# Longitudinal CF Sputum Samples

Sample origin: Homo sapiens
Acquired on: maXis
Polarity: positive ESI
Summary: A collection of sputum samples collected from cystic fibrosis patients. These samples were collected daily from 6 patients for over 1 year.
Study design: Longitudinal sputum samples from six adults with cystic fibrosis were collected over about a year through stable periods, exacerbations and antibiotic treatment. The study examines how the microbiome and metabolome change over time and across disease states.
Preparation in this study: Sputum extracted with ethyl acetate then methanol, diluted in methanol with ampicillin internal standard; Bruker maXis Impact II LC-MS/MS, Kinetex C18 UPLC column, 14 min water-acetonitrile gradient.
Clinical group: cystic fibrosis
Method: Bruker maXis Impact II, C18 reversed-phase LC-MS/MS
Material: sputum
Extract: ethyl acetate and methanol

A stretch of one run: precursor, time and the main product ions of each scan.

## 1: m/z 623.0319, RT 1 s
strong (>30%): 477.9852 540.0046 558.0179 623.0303
medium (5-30%): 125.9914 287.9449 289.9442 329.9615 331.9498 351.9612 393.9652 413.9796 415.9730 416.9610 455.9845 456.9920 475.9977 541.0042

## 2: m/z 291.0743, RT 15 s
strong (>30%): 123.0368 229.0527 230.0592 233.0462 245.0433 257.0400 261.0340 275.0474
medium (5-30%): 161.0447 201.0651 202.0665 217.0532 232.0433 258.0444 259.0231 262.0405 276.0501 291.0736

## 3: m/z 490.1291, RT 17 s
strong (>30%): 490.1279
medium (5-30%): 191.0306 329.1000 346.0743
weak (<5%): 112.0105 112.8661 114.8644 164.8824 167.0343 169.9459 176.0242 180.8505 185.0447 185.9121 311.0963 328.0662 330.1003 347.0776

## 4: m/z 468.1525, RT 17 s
strong (>30%): 163.0682 205.0667
medium (5-30%): 98.0357 102.0305 127.0564 128.0426 145.0630 164.0693 164.8778 176.0265 176.9835 187.0603 206.0700 324.0933
weak (<5%): 162.0373 169.9452 220.0222 351.0798

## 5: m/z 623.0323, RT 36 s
strong (>30%): 540.0087 623.0319
medium (5-30%): 393.9734 413.9738 455.9799 476.0215 477.9837 541.0132 558.0139

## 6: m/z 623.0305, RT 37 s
strong (>30%): 477.9867 540.0057 623.0303
medium (5-30%): 101.0728 289.9367 351.9609 393.9584 415.9719 478.9943 558.0199

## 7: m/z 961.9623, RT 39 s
strong (>30%): 961.9609
medium (5-30%): 203.1044 244.1280 861.4246
weak (<5%): 331.1578 366.1378 469.2392

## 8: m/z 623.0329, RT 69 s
strong (>30%): 477.9887 540.0020 558.0158 623.0301
medium (5-30%): 289.9439 329.9540 331.9517 333.9573 349.9732 393.9687 411.9762 413.9763 415.9768 455.9844 457.9766 475.9913 478.9861 541.0078

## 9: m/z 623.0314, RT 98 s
strong (>30%): 477.9890 540.0058 558.0154 623.0340
medium (5-30%): 244.9407 248.9756 289.9455 331.9512 333.9544 373.9604 393.9717 395.9614 413.9754 415.9802 416.9537 455.9866 457.9784 475.9940

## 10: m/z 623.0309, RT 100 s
strong (>30%): 475.9958 477.9877 540.0049 558.0154 623.0309
medium (5-30%): 331.9578 333.9438 351.9601 393.9705 413.9784 415.9739 416.9692 455.9945 456.9963 458.0007 494.0026 541.0067 559.0160

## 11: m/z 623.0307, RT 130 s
strong (>30%): 477.9840 540.0070 558.0119 623.0284
medium (5-30%): 186.9528 274.9408 287.9455 289.9414 331.9577 353.9531 393.9695 396.9587 413.9759 415.9677 455.9980 475.9901 520.0009 541.0046

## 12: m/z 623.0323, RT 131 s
strong (>30%): 477.9830 540.0059 623.0272
medium (5-30%): 105.9871 245.9473 287.9423 311.9549 331.9521 349.9730 393.9624 415.9720 455.9877 457.9854 475.9890 478.9951 541.0085 558.0100 560.0180

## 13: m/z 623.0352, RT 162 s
strong (>30%): 540.0093 623.0282
medium (5-30%): 186.1249 226.1191 244.1277 291.9375 352.9401 393.9720 395.9707 413.9722 457.9870 475.9904 477.9881 492.0052 495.2118 541.0018 558.0221 577.1924

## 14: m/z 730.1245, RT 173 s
strong (>30%): 244.1268 331.1597
medium (5-30%): 127.0954 147.0742 155.0828 226.1197 244.1561 245.1378 252.1345 329.1657 414.2229 504.2426 504.5823 537.9316 615.8378 650.8937 657.3241 701.5905

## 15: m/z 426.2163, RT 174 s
strong (>30%): 136.0745 197.1303 215.1358 217.0814 244.1671
medium (5-30%): 86.0963 129.1050 130.0842 147.1100 166.0860 199.0714 212.0681 213.0921 226.1553 245.0738 265.1618 277.1290 300.1172

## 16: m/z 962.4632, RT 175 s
strong (>30%): 962.4610
weak (<5%): 186.1315 204.0862 205.1100 360.1463 367.0439 546.2559 662.7200 809.9707 810.3741 824.4148 831.1949 848.3969 860.9105 904.9803 943.7328 947.5665 959.9797

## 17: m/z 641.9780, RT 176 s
strong (>30%): 203.1019
medium (5-30%): 186.0959 188.1110 204.1054 226.1163 326.1853 406.6790 477.7693 490.6555 531.2532 531.5967 575.7872 587.2805 592.9537 625.3171 635.9677 636.3417 640.3272

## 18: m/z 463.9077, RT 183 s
strong (>30%): 86.0972 110.0718 129.1036 201.1219 215.1396 356.1447 454.2433
medium (5-30%): 183.1481 203.1080 227.1054 235.1189 267.1058 334.1876 352.1944 354.1670 354.6758 378.1368 396.1457

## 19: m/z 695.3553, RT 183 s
strong (>30%): 695.3575
medium (5-30%): 215.1365 269.1664 302.6783 330.1725 443.2322 461.8746 477.2528 492.2063 559.6213 574.3063 596.6953 614.3044 651.3247 656.2697 679.3036 687.3773 692.8953

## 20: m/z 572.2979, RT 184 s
strong (>30%): 185.0917 203.1072 213.0876 215.1357 231.0968 291.1427 292.1485 313.1852 416.1949 442.2303 455.7132 456.2089 464.7204 465.2237 498.2672 507.2646 521.2631 543.2794

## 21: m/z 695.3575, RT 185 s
strong (>30%): 695.3571
medium (5-30%): 215.1386 226.1149 453.2070 496.2338 588.2830 589.7972 693.3416
weak (<5%): 158.0999 256.1670 261.1230 453.5504 478.7295 481.2355 569.9634 593.0278 680.6857 693.5133

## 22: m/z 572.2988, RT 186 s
strong (>30%): 291.1443
medium (5-30%): 129.1004 183.1472 203.1007 229.1514 231.0993 292.1454 313.1814 416.1904 416.6912 442.2299 455.7168 456.2104 456.7112 464.7189 465.2205 507.2599 507.7613

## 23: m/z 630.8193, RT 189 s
strong (>30%): 215.1395
medium (5-30%): 136.0739 172.0699 201.1211 216.1420 301.1015 335.1379 350.1677 430.1450 482.2341 523.7802 531.2782 532.2019 590.3036 620.3120 628.2763 628.6030 630.8168

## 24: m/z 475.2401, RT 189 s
strong (>30%): 129.1030 201.1228 215.1373 229.1186 233.1474 243.1335
medium (5-30%): 84.0806 110.0731 132.0793 159.0894 173.0890 187.1414 197.1304 228.1389 229.0904 230.1193 249.0947 263.1383

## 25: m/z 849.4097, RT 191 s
strong (>30%): 849.4075
medium (5-30%): 138.0548 213.0889 229.1274 348.1614 366.1337 427.1793 502.2505 503.2253 581.3209 661.2994 808.0074
weak (<5%): 141.1084 203.1030 318.0910 320.1728 539.1840 637.2460

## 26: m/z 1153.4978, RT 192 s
strong (>30%): 1153.4951
medium (5-30%): 301.1621 635.3492 989.4165 1081.5037 1135.4937 1138.1082
weak (<5%): 366.1470 481.2087 657.2324 705.2343 803.3795 804.3531 842.3365 847.8506 863.2567 912.1868 1105.9407

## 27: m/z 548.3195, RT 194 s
strong (>30%): 199.1796 215.1378 227.1761 244.1618
medium (5-30%): 136.0805 166.0880 187.1166 187.1456 201.1257 229.1216 231.0963 243.1326 244.1335 288.1637 302.1432 325.1888 379.2041 539.3096

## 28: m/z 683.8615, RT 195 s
strong (>30%): 683.8647
medium (5-30%): 105.0718 227.1055 229.1522 334.1375 441.2579 470.2473 470.2898 537.4210 539.2774 618.3134 642.9466 646.2679 665.3494 675.3766 680.8555 681.3152 682.3478

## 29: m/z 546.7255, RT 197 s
strong (>30%): 188.0705 199.1801 201.1236 205.0977 215.1392 227.1762 244.1654 302.1335 405.8683 406.2056 435.2437 539.3160 544.2683
medium (5-30%): 86.0978 129.1024 203.1012 243.1326 325.1850

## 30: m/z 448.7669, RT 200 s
strong (>30%): 448.7672
medium (5-30%): 112.0855 129.0982 173.1296 189.1231 201.1222 203.0653 229.1521 243.1296 257.1453 268.1361 302.1714 341.1800 362.7010 363.1978 392.2260 392.7274 417.2509

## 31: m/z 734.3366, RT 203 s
strong (>30%): 734.3474
medium (5-30%): 129.1004 263.1422 294.1828 354.1768 564.9665 603.2338 631.5211 642.3470 665.0048 668.2871 730.3942 731.0529 731.3064 731.3391 731.4003 732.3721 732.4208

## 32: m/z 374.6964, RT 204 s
strong (>30%): 129.1011 217.0820 229.1547
medium (5-30%): 84.0444 102.0532 120.0784 132.1031 157.0580 181.0627 185.0612 186.0841 197.1279 199.0703 229.1950 263.1310 276.1666 311.1023 357.2486

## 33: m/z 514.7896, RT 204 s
strong (>30%): 215.1399 243.1352 514.7868
medium (5-30%): 86.1022 136.0763 187.1029 187.1400 201.1266 229.1499 244.1317 343.1588 357.1725 420.7257 428.2550 456.2518 456.7490 497.2876 512.3188

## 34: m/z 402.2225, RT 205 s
strong (>30%): 173.1284 203.1037 237.1332 254.1605
medium (5-30%): 86.0953 116.0691 120.0800 129.1005 174.1325 185.1031 201.1240 227.1788 254.0920 259.1552 302.1669 332.1715 373.2380 384.2090

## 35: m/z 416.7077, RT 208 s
strong (>30%): 110.0714 120.0811 136.0767 143.1193 201.1227 251.1052 263.1380 272.1428 277.1408 294.1649 395.2121 416.7045
medium (5-30%): 185.1285 198.1100 212.1073 217.1356 400.1344 401.1447

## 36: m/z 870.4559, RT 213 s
strong (>30%): 398.1655 628.3301 629.3319 739.3602 870.4544
medium (5-30%): 270.1057 287.1358 380.1576 497.2356 610.3279 611.3137 622.2897 623.2723 640.2869 721.3494 722.3398 740.3579 741.3624

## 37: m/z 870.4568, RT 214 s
strong (>30%): 398.1676 628.3276 870.4569
medium (5-30%): 120.0806 243.1281 370.1672 469.2326 497.2336 498.2345 622.2961 626.2957 629.3379 630.3373 640.2904 721.3735 721.4175 739.3578 740.3707

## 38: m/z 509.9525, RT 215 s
strong (>30%): 509.9507
medium (5-30%): 102.0570 129.1008 130.1077 173.1351 186.1258 213.1584 215.1365 226.1170 229.1543 230.0760 243.1434 246.1826 277.1178 314.1916 386.1760 504.2779 508.2828

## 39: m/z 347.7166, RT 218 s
strong (>30%): 110.0722 223.1544 251.1498
medium (5-30%): 86.0972 132.1048 136.0737 176.1154 201.1216 224.1593 233.1417 242.1525 250.1720 252.1557 268.1823 302.1626 322.1864 333.2061 344.1703

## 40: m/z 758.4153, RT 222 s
strong (>30%): 187.1072 288.1548
medium (5-30%): 185.1643 188.1100 213.1599 401.2424 558.7955 614.8389 615.3365 665.3664 665.8702 666.3698 749.4043 749.9162 758.4097
weak (<5%): 608.8216 656.3621 756.7136

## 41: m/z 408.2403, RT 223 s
strong (>30%): 120.0795 129.1003 185.1033 201.1200 211.1464 212.1404 237.1361 254.1611 279.1622 302.1704 326.1711 332.1738 351.6992 367.2385 373.2334 384.1993 401.2307 402.2267

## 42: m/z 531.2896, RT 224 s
strong (>30%): 276.0409
medium (5-30%): 215.1369 277.0440 278.0387
weak (<5%): 120.0804 187.1466 216.1433 300.1584

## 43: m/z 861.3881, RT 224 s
strong (>30%): 861.3842
medium (5-30%): 254.0603 445.2263 534.2579 613.6715 631.2891 707.6804 797.4033 859.4229 859.7386
weak (<5%): 485.2496 557.1866 630.8115 745.3316 780.0585 837.1763 857.3600 859.4787

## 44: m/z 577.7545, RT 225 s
strong (>30%): 173.1280 254.0592 351.6980
medium (5-30%): 118.0880 120.0632 157.1345 159.0900 174.1299 201.1237 240.0942 263.1361 342.6978 352.2013 403.2050 415.2171 417.2384 451.7772 548.2899

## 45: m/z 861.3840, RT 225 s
strong (>30%): 861.3865
medium (5-30%): 630.7762 859.4164
weak (<5%): 173.1381 601.5687 608.6794 631.2943 701.9329 723.9401 731.8413 751.8953 794.7563 833.8794 850.8219 851.1385 852.1183 857.1005 857.6199

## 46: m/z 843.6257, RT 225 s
strong (>30%): 415.2368 843.6274
medium (5-30%): 416.2308 430.1534 459.2407 540.6822 596.3040 596.3392 689.0841 785.3946 796.0424 800.2937 800.4097 817.7974 827.3435 827.3768 833.1378 841.3961

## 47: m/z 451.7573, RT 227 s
strong (>30%): 173.1282
medium (5-30%): 174.1315 201.1232 237.1345 254.1610 302.1692 351.6977 373.2357 384.1991 401.2270
weak (<5%): 86.0970 118.0848 185.0993 293.1621 352.2016 402.2256 449.2392

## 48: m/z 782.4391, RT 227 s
strong (>30%): 782.4401
medium (5-30%): 229.1519 242.1832 415.2271
weak (<5%): 240.0984 246.2110 258.1370 487.2163 534.2903 689.8387 735.3108 741.3255 762.2020 764.7634 778.3380 780.4073 780.4485 780.9091

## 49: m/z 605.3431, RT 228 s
strong (>30%): 203.1364 556.7844 602.8036 603.3039 605.3422
medium (5-30%): 120.0773 129.1033 132.1035 171.1144 173.1266 215.1420 243.1405 244.0887 329.1358 465.2545 499.3168 528.3002 551.3071

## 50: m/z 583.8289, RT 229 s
strong (>30%): 189.1224 200.1024 212.1027 229.1557 317.1772 325.1865 413.2156 453.2441 509.2684 524.2820 526.2956 581.3294 581.9915
medium (5-30%): 86.0958 136.0773 190.1283 299.1717 581.6562

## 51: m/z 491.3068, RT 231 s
strong (>30%): 201.1240 203.1365 263.1420 284.1239 383.2752 468.3654 486.2540
medium (5-30%): 86.0962 197.1277 200.1442 225.1745 244.1328 256.1317 285.1264 351.2077 398.2182 469.3652 479.3442

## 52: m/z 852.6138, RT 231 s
strong (>30%): 852.6186
medium (5-30%): 554.2324 582.3222 684.3450 705.5564 755.8923 788.0544 841.4343 841.8582 843.1372 843.3796 843.5737 843.8734 844.3678 848.3288 849.4468 849.6113 850.1147

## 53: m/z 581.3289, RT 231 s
strong (>30%): 581.3307
medium (5-30%): 129.1007 203.1348 226.1197 233.1471 390.2466 398.2756 496.3555 500.2409 517.3311 518.3303 537.6282 537.9661 547.7831 556.7834 557.2911 575.6487 575.9911

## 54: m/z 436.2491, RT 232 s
strong (>30%): 186.1221 226.1269 271.1517 314.1934 386.1748
medium (5-30%): 102.0535 129.0997 143.1194 209.0945 215.1387 228.1343 233.1496 243.1497 270.1815 297.1710 369.1576 387.1773 398.2756

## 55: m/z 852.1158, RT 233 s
strong (>30%): 269.2155 295.0117 393.1537 589.8298 623.3069 690.3503 782.4167 807.9973 812.0601 839.6197 843.3532 843.6399 843.8839 847.3506 848.6423 849.1058 849.1737 850.4800

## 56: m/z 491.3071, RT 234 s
strong (>30%): 203.1386 284.1227
medium (5-30%): 86.0944 102.0536 120.0845 132.1018 155.0798 215.1391 256.1290 325.7206 326.2174 355.2802 366.2496 383.2791 390.2353 390.7400 468.3718 486.2523

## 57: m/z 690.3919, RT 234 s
strong (>30%): 201.1216 229.1185 231.1707 357.1740 456.2448 457.2694 569.3306 687.3749 690.3864
medium (5-30%): 567.3234 567.8258 575.3086 576.3399 576.8467 631.8521 632.3531 683.3533 688.3867

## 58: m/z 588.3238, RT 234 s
strong (>30%): 120.0799 233.1634 261.1577 573.3323 588.3221
medium (5-30%): 86.0973 129.1005 201.1241 234.1675 262.1661 344.1772 357.1782 390.2006 460.2492 461.2463 494.2653 515.7885 529.7872

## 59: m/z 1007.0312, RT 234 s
strong (>30%): 1007.0298
medium (5-30%): 244.1313
weak (<5%): 203.0982 245.1364 292.1013 817.6735 833.7972 838.9568 844.3861 861.8793 869.8755 881.1408 883.3890 938.1926 948.2094 955.6965 989.0543 1004.8626

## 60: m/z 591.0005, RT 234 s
strong (>30%): 120.0809 233.1632 261.1586 573.3356 588.3242
medium (5-30%): 86.0980 234.1670 262.1617 390.2026 460.2506 461.2514 494.2668 529.7816 574.3358 575.3259 588.8245 589.3262 590.9983

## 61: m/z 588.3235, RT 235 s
strong (>30%): 120.0812 233.1644 261.1576 573.3347
medium (5-30%): 231.0990 234.1684 243.1342 244.0901 390.2039 460.2508 461.2686 494.2688 494.7639 515.7911 516.2927 529.7919 574.3348 588.3190

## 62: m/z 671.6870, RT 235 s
strong (>30%): 263.1390
medium (5-30%): 120.0799 132.1065 166.0854 215.1409 229.1547 264.1418 318.1357 323.1694 431.2156 457.2607 526.2783 539.2496 544.2985 573.7900 586.3058
weak (<5%): 516.3024 655.2863

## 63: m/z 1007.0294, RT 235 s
strong (>30%): 1007.0248
medium (5-30%): 244.1304 1004.5219
weak (<5%): 204.0886 226.1167 342.2396 366.1414 411.2009 635.2833 657.2213 748.1750 836.4794 892.6590 963.1439 983.7140 996.1642 1001.8188 1004.4706

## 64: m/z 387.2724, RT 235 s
strong (>30%): 178.1185 205.1303
medium (5-30%): 206.1328 223.1379
weak (<5%): 120.0811 130.0681 196.1308 229.1160 237.1071 301.1023

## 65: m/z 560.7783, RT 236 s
strong (>30%): 223.1068 231.1687 251.1024 380.1445 398.1635
medium (5-30%): 120.0785 132.1002 166.0868 229.1179 242.1480 287.1318 299.1707 316.1469 469.2396 480.2021 493.2291 497.2312 558.7730

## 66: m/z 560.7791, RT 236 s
strong (>30%): 223.1058 251.1037 380.1445 398.1649 497.2338
medium (5-30%): 132.1021 159.0904 224.1079 231.1696 285.1882 287.1329 316.1462 370.1748 381.1413 434.1983 452.2187 469.2456 493.2316

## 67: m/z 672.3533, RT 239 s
strong (>30%): 166.0853 263.1385 313.1571
medium (5-30%): 120.0790 129.0994 187.1106 199.1117 229.1535 264.1423 431.2143 457.2638 539.2441 544.3055 559.2408 579.2822 587.3108 655.2867 669.8503

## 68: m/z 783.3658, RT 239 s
strong (>30%): 211.1434 369.1403 415.2331 416.2366 466.1915
medium (5-30%): 183.1498 199.1768 205.0934 212.1485 302.1305 351.1282 370.1442 439.2015 467.1947 534.2565 551.2771 552.2811 579.2895

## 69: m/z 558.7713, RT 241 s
strong (>30%): 509.2340 558.7700
medium (5-30%): 129.1017 185.1232 187.1030 187.1453 201.1210 229.1221 229.1545 243.1304 245.1819 316.1503 325.1493 344.1382 427.2442 486.2477 509.7267 550.2618

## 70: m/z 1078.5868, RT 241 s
strong (>30%): 641.3580 642.3622 762.4103
medium (5-30%): 274.0875 299.1729 325.1904 389.1932 453.2428 454.2552 565.1547 625.3477 643.3487 754.4482 764.4141 768.3641 961.5025 962.5369 1019.1821

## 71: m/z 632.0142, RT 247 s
strong (>30%): 632.0121
medium (5-30%): 129.0992 136.0749 159.0922 187.1516 201.1227 215.1187 229.1561 272.1778 357.1740 399.2176 462.7406 496.5170 504.2482 566.3079 588.7158
weak (<5%): 230.0746 630.3259

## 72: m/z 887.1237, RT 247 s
strong (>30%): 887.1196
medium (5-30%): 216.0995 315.1683 355.1971 451.2148 600.6195 785.1791 815.1212 840.3501 843.1786 854.0447 869.9083 874.8848 877.6940 881.4377 884.4173 885.3215 885.3905

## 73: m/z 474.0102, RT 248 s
strong (>30%): 84.0803 120.0815 129.1055 130.0891 136.0757 137.0813 147.1118 217.1410 235.1087 251.1004 253.1638 263.0975 270.1897 278.1543 312.1331 385.2186 426.3192 427.7241

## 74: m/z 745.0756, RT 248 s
strong (>30%): 187.1082 742.5553
medium (5-30%): 86.0996 177.1218 207.1124 215.1430 288.1557 413.2447 477.2437 579.0094 635.5128 682.6992 695.7526 701.0487 742.7578 742.8669 742.9695 743.3757
